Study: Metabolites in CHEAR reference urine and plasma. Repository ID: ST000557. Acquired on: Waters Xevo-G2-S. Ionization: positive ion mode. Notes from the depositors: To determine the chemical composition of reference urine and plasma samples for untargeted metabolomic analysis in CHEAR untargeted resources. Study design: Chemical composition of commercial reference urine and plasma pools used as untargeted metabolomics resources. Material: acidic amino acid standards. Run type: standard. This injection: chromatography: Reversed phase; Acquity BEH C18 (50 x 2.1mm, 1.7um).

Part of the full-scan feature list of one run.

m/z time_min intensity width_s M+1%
104.107 0.12 3.9e2 5 -
172.110 0.14 6.3e2 7 -
259.034 0.14 6.2e2 5 -
379.981 0.14 2.0e2 10 -
301.072 0.16 2.9e2 8 -
280.095 0.17 2.4e2 6 -
254.064 0.19 9.3e2 11 -
274.079 0.19 5.1e2 9 -
569.057 0.21 4.3e2 12 -
585.065 0.21 3.6e2 7 -
130.072 0.21 2.5e2 5 -
364.016 0.26 7.6e2 6 -
297.030 0.26 3.8e2 9 -
296.049 0.28 8.6e2 8 -
782.454 0.31 8.7e2 3 -
430.688 0.31 5.5e2 5 -
604.570 0.31 4.6e2 3 -
156.103 0.33 6.8e2 3 -
256.823 0.33 6.7e2 8 -
372.733 0.33 5.7e2 6 -
353.990 0.33 3.2e2 5 -
137.109 0.35 7.0e2 4 -
585.047 0.35 6.7e2 8 -
238.051 0.35 3.2e2 5 -
601.032 0.35 2.3e2 10 -
156.135 0.36 4.7e2 10 -
156.145 0.36 4.6e2 10 -
161.093 0.36 4.0e2 4 -
316.774 0.36 3.4e2 6 -
272.049 0.38 5.7e2 11 -
144.069 0.38 3.6e2 9 -
253.057 0.40 5.7e2 10 -
273.036 0.40 3.9e2 8 -
601.002 0.40 2.8e2 6 -
525.103 0.40 2.7e2 18 -
269.033 0.40 2.4e2 7 -
154.065 0.40 2.3e2 6 -
297.036 0.40 2.1e2 9 -
194.119 0.40 2.0e2 9 -
118.082 0.42 8.4e2 6 -
111.091 0.42 8.1e2 9 -
59.050 0.42 6.5e2 11 -
146.058 0.42 4.5e2 7 -
239.047 0.42 3.3e2 9 -
525.094 0.42 3.1e2 8 -
201.032 0.43 7.0e2 9 -
157.099 0.43 3.4e2 4 -
156.042 0.43 3.4e2 7 -
222.020 0.43 2.4e2 10 -
526.109 0.43 1.7e2 9 -
237.057 0.45 1.0e3 7 -
174.115 0.45 1.0e3 4 -
275.048 0.45 9.4e2 14 -
259.027 0.45 7.5e2 11 -
130.066 0.45 6.4e2 19 -
104.109 0.45 4.3e2 9 -
337.097 0.45 2.8e2 5 -
137.113 0.45 2.3e2 7 -
570.070 0.45 1.8e2 8 -
290.053 0.45 1.8e2 13 -
112.896 0.45 1.4e2 10 -
239.065 0.47 9.1e2 7 -
142.999 0.47 3.6e2 5 -
144.061 0.47 1.3e2 6 -
255.023 0.48 3.2e2 11 -
156.084 0.48 2.0e2 14 -
312.020 0.50 6.7e2 6 -
296.017 0.50 5.3e2 21 -
292.015 0.50 4.3e2 16 -
193.944 0.50 3.8e2 10 -
171.150 0.50 3.7e2 13 -
137.082 0.50 3.1e2 14 -
111.099 0.50 2.8e2 10 -
158.093 0.50 2.0e2 10 -
206.975 0.50 1.7e2 8 -
158.118 0.50 1.4e2 7 -
145.071 0.50 1.3e2 6 -
314.005 0.50 1.2e2 17 -
254.065 0.52 8.1e2 18 -
160.091 0.52 6.4e2 5 -
245.076 0.52 4.2e2 19 -
146.064 0.52 3.3e2 8 -
104.114 0.52 2.6e2 11 -
223.981 0.52 2.2e2 10 -
321.115 0.52 2.1e2 14 -
128.061 0.52 2.0e2 16 -
189.968 0.53 6.3e2 9 -
255.015 0.53 3.9e2 6 -
59.052 0.53 3.8e2 4 -
292.033 0.53 3.2e2 12 -
525.123 0.53 3.1e2 7 -
365.133 0.53 2.3e2 11 -
161.007 0.53 2.2e2 11 -
177.071 0.53 2.0e2 9 -
200.004 0.53 1.9e2 8 -
222.114 0.53 1.2e2 11 -
275.060 0.55 1.0e3 11 -
193.939 0.55 5.9e2 8 -
221.010 0.55 4.6e2 8 -
279.074 0.55 3.8e2 9 -
199.999 0.55 3.6e2 8 -
115.055 0.55 1.6e2 16 -
259.032 0.57 6.4e2 11 -
291.029 0.57 5.9e2 9 -
321.129 0.57 4.9e2 10 -
379.993 0.57 2.1e2 14 -
255.003 0.58 4.8e2 10 -
754.176 0.58 2.7e2 9 -
364.022 0.58 1.7e2 21 -
275.076 0.58 1.4e2 8 -
171.154 0.60 3.1e2 8 -
547.108 0.60 2.3e2 12 -
202.040 0.62 3.7e2 7 -
327.963 0.62 3.2e2 22 -
193.948 0.62 2.9e2 13 -
349.152 0.62 2.5e2 8 -
274.999 0.62 2.4e2 8 -
242.921 0.62 2.1e2 7 -
253.947 0.62 1.8e2 13 -
241.954 0.62 1.7e2 8 -
547.066 0.62 1.7e2 10 -
219.045 0.62 9.2e1 8 -
143.003 0.64 1.1e3 22 -
221.023 0.64 7.6e2 13 -
174.955 0.64 3.6e2 14 -
141.111 0.64 2.9e2 8 -
136.063 0.64 2.3e2 11 -
158.970 0.64 1.9e2 6 -
525.134 0.64 1.6e2 8 -
175.980 0.66 7.6e2 7 -
269.025 0.66 3.8e2 9 -
292.039 0.66 2.9e2 7 -
525.095 0.66 2.8e2 6 -
230.141 0.66 2.2e2 11 -
587.036 0.66 1.4e2 11 -
569.053 0.67 3.8e2 9 -
229.154 0.67 3.0e2 9 -
184.043 0.67 1.9e2 8 -
137.986 0.69 9.3e2 14 -
146.061 0.69 3.3e2 20 -
858.084 0.69 1.6e2 7 -
203.968 0.71 8.9e2 16 -
254.081 0.71 2.3e2 12 -
182.977 0.71 2.2e2 12 -
175.977 0.72 8.8e2 12 -
259.022 0.72 6.9e2 14 -
279.112 0.72 4.8e2 11 -
189.972 0.72 3.6e2 7 -
301.078 0.72 2.5e2 10 -
193.943 0.72 2.3e2 9 -
253.957 0.72 2.2e2 11 -
585.034 0.74 5.0e2 13 -
194.116 0.74 4.6e2 14 -
167.008 0.74 3.5e2 8 -
154.062 0.74 1.9e2 9 -
104.107 0.76 5.9e2 3 -
327.978 0.76 5.4e2 17 -
547.086 0.76 4.2e2 24 -
254.054 0.76 3.2e2 13 -
175.967 0.76 3.1e2 11 -
184.982 0.76 2.0e2 7 -
146.055 0.76 1.4e2 10 -
253.059 0.78 8.6e2 5 -
525.112 0.78 4.7e2 8 -
337.111 0.78 3.0e2 11 -
501.088 0.78 1.4e2 7 -
297.037 0.79 2.6e2 9 -
525.079 0.79 1.7e2 13 -
107.542 0.79 1.3e2 6 -
161.012 0.81 6.2e2 14 -
276.043 0.81 4.5e2 9 -
184.040 0.81 2.7e2 6 -
270.060 0.81 2.3e2 8 -
255.019 0.81 2.3e2 12 -
337.083 0.81 1.5e2 10 -
141.959 0.83 4.8e2 3 -
253.085 0.83 4.3e2 12 -
601.037 0.83 2.2e2 17 -
144.000 0.83 2.1e2 7 -
96.961 0.83 2.0e2 7 -
547.106 0.83 1.5e2 8 -
585.051 0.84 6.3e2 6 -
271.036 0.84 3.7e2 5 -
314.001 0.84 2.2e2 6 -
174.949 0.84 1.7e2 11 -
569.095 0.84 1.6e2 20 -
137.993 0.86 1.1e3 4 -
104.109 0.86 5.4e2 10 -
276.057 0.86 4.4e2 27 -
175.975 0.86 3.9e2 5 -
239.064 0.86 3.9e2 8 -
337.100 0.86 3.1e2 15 -
365.137 0.86 3.1e2 12 -
167.001 0.86 2.6e2 11 -
142.996 0.88 4.4e2 6 -
275.003 0.88 2.1e2 17 -
143.010 0.88 2.1e2 6 -
194.117 0.89 4.8e2 6 -
229.127 0.89 3.0e2 8 -
276.060 0.89 2.4e2 8 -
313.015 0.89 2.1e2 7 -
274.996 0.89 1.8e2 8 -
254.062 0.91 8.1e2 8 -
327.984 0.91 7.1e2 11 -
272.019 0.91 7.1e2 14 -
291.029 0.91 5.6e2 8 -
525.101 0.91 4.7e2 12 -
175.971 0.91 3.9e2 6 -
171.992 0.91 3.2e2 5 -
259.030 0.93 6.0e2 17 -
141.963 0.93 4.0e2 6 -
236.937 0.93 2.6e2 8 -
186.949 0.94 3.5e2 7 -
547.061 0.94 2.1e2 12 -
280.105 0.94 2.0e2 12 -
180.992 0.94 1.4e2 5 -
137.983 0.97 1.1e3 7 -
271.027 0.97 4.1e2 5 -
569.057 0.97 3.4e2 6 -
140.069 0.97 3.3e2 31 -
858.082 0.97 2.3e2 11 -
238.058 0.97 1.4e2 4 -
312.022 0.98 5.3e2 12 -
221.020 0.98 5.2e2 17 -
547.096 0.98 3.7e2 9 -
154.065 0.98 3.5e2 10 -
184.987 0.98 2.9e2 5 -
229.149 1.00 6.6e2 12 -
252.098 1.00 4.8e2 8 -
301.069 1.00 3.3e2 9 -
292.041 1.00 2.8e2 14 -
585.017 1.00 2.5e2 9 -
327.997 1.00 2.3e2 14 -
118.092 1.02 6.1e2 10 -
291.032 1.02 5.3e2 8 -
271.041 1.02 4.2e2 14 -
314.005 1.02 2.7e2 7 -
329.979 1.02 1.6e2 9 -
327.981 1.03 7.3e2 23 -
337.089 1.03 4.4e2 13 -
420.150 1.03 1.7e2 6 -
254.070 1.05 7.0e2 26 -
239.060 1.05 3.6e2 7 -
174.958 1.05 2.6e2 5 -
297.026 1.05 2.3e2 10 -
279.098 1.07 8.8e2 8 -
292.022 1.07 6.6e2 35 -
144.001 1.07 5.8e2 14 -
254.057 1.07 5.4e2 17 -
254.075 1.07 5.3e2 10 -
141.959 1.07 4.9e2 29 -
140.074 1.07 2.4e2 10 -
146.061 1.07 2.2e2 11 -
280.089 1.07 2.1e2 10 -
254.999 1.07 1.9e2 11 -
118.086 1.08 1.0e3 26 -
178.123 1.08 4.3e2 29 -
171.148 1.08 1.8e2 17 -
291.017 1.10 4.1e2 14 -
167.006 1.12 7.7e2 19 -
221.011 1.12 2.9e2 16 -
194.108 1.12 2.8e2 6 -
236.934 1.12 2.5e2 6 -
601.001 1.12 2.1e2 8 -
379.984 1.12 1.7e2 14 -
238.062 1.12 1.7e2 6 -
290.005 1.14 9.9e2 12 -
141.955 1.14 2.7e2 8 -
379.996 1.14 2.6e2 11 -
545.090 1.14 2.3e2 8 -
236.080 1.14 1.7e2 9 -
272.029 1.15 9.4e2 31 -
186.955 1.15 6.5e2 22 -
137.997 1.15 6.3e2 8 -
569.068 1.15 5.7e2 7 -
236.941 1.15 5.0e2 11 -
585.071 1.15 2.7e2 9 -
292.034 1.15 2.7e2 19 -
754.178 1.15 1.8e2 8 -
271.037 1.17 6.1e2 19 -
275.068 1.17 5.5e2 14 -
524.090 1.17 3.5e2 4 -
159.967 1.17 3.2e2 8 -
271.051 1.17 2.7e2 13 -
291.020 1.19 7.3e2 4 -
279.103 1.19 6.1e2 9 -
501.154 1.19 5.3e2 6 -
327.970 1.19 4.4e2 20 -
146.057 1.19 3.0e2 21 -
236.926 1.19 2.3e2 14 -
292.019 1.20 6.6e2 10 -
502.149 1.20 2.4e2 4 -
172.114 1.22 5.4e2 21 -
253.085 1.22 5.2e2 9 -
158.002 1.22 2.9e2 10 -
280.097 1.22 2.6e2 14 -
312.011 1.24 8.7e2 9 -
157.089 1.24 5.1e2 12 -
273.023 1.24 3.4e2 16 -
276.049 1.25 4.6e2 6 -
268.071 1.25 2.4e2 10 -
525.093 1.28 7.5e2 17 -
90.527 1.28 7.2e2 5 -
523.120 1.28 5.6e2 6 -
158.954 1.28 4.3e2 14 -
420.163 1.28 4.2e2 4 -
273.060 1.28 3.8e2 14 -
601.022 1.28 3.1e2 8 -
279.110 1.28 3.1e2 12 -
289.013 1.28 2.3e2 10 -
629.032 1.28 1.6e2 9 -
273.053 1.29 1.1e3 9 -
279.043 1.29 8.5e2 10 -
545.070 1.29 7.3e2 9 -
296.014 1.29 4.9e2 18 -
270.533 1.29 4.1e2 6 -
520.069 1.29 3.8e2 6 -
158.961 1.31 1.1e3 9 -
259.028 1.31 8.0e2 10 -
229.148 1.31 4.4e2 8 -
291.045 1.31 3.7e2 6 -
546.164 1.31 3.1e2 5 -
443.121 1.31 2.9e2 7 -
521.078 1.33 8.9e2 5 -
279.022 1.33 5.0e2 6 -
335.010 1.33 4.4e2 8 -
504.113 1.33 4.1e2 7 -
421.154 1.33 4.0e2 7 -
547.066 1.33 2.9e2 8 -
545.051 1.33 2.6e2 11 -
405.123 1.33 2.6e2 9 -
502.145 1.34 1.0e3 9 -
443.135 1.34 5.2e2 9 -
525.072 1.34 2.8e2 10 -
311.996 1.36 1.1e3 7 -
500.097 1.36 9.8e2 6 -
420.135 1.36 8.3e2 16 -
168.081 1.38 8.2e2 16 -
569.075 1.38 6.1e2 12 -
291.013 1.38 4.2e2 7 -
271.041 1.39 8.1e2 9 -
327.985 1.39 5.9e2 7 -
753.668 1.41 9.5e2 13 -
753.153 1.41 9.3e2 20 -
275.066 1.41 6.8e2 7 -
765.722 1.41 4.7e2 16 -
782.146 1.41 4.3e2 13 -
1004.238 1.43 8.7e2 14 -
881.263 1.43 7.1e2 12 -
752.168 1.43 6.9e2 5 -
765.648 1.43 6.6e2 4 -
879.261 1.43 3.2e2 7 -
522.124 1.43 2.8e2 7 -
115.058 1.44 8.5e2 8 -
585.054 1.44 7.7e2 6 -
1088.974 1.44 6.8e2 14 -
1172.594 1.44 6.7e2 18 -
504.103 1.44 5.8e2 8 -
776.205 1.44 5.3e2 7 -
1180.950 1.44 4.5e2 7 -
1089.194 1.44 4.0e2 12 -
1003.207 1.44 3.8e2 6 -
899.206 1.44 3.3e2 11 -
752.210 1.44 2.5e2 7 -
145.072 1.46 8.1e2 10 -
1173.583 1.46 7.9e2 8 -
879.183 1.46 7.2e2 5 -
628.617 1.46 6.9e2 7 -
639.665 1.46 6.4e2 10 -
756.699 1.46 6.3e2 11 -
890.674 1.46 5.7e2 17 -
1004.282 1.46 5.4e2 13 -
1005.588 1.46 4.7e2 7 136
929.559 1.46 3.3e2 4 -
798.152 1.46 3.1e2 11 -
585.073 1.46 3.0e2 7 -
1005.319 1.48 1.1e3 8 -
525.124 1.48 1.1e3 17 -
292.025 1.48 1.0e3 16 -
1130.781 1.48 8.2e2 11 124
891.216 1.48 7.4e2 8 -
522.095 1.48 7.0e2 5 -
1007.315 1.48 6.5e2 21 39
1090.608 1.48 5.8e2 19 -
1089.301 1.48 5.7e2 5 -
1173.545 1.48 5.2e2 8 -
756.717 1.48 4.4e2 12 -
1006.342 1.48 4.1e2 13 -
1012.913 1.48 3.9e2 11 -
1008.203 1.48 3.7e2 5 -
1174.332 1.48 3.2e2 6 -
1172.640 1.50 8.7e2 4 -
1131.230 1.50 8.0e2 12 44
753.216 1.50 5.7e2 7 97
1174.240 1.50 5.6e2 16 -
296.047 1.50 5.6e2 7 -
766.191 1.50 5.5e2 9 -
1005.822 1.50 5.2e2 19 64
1180.577 1.50 4.9e2 7 53
582.095 1.50 4.7e2 6 -
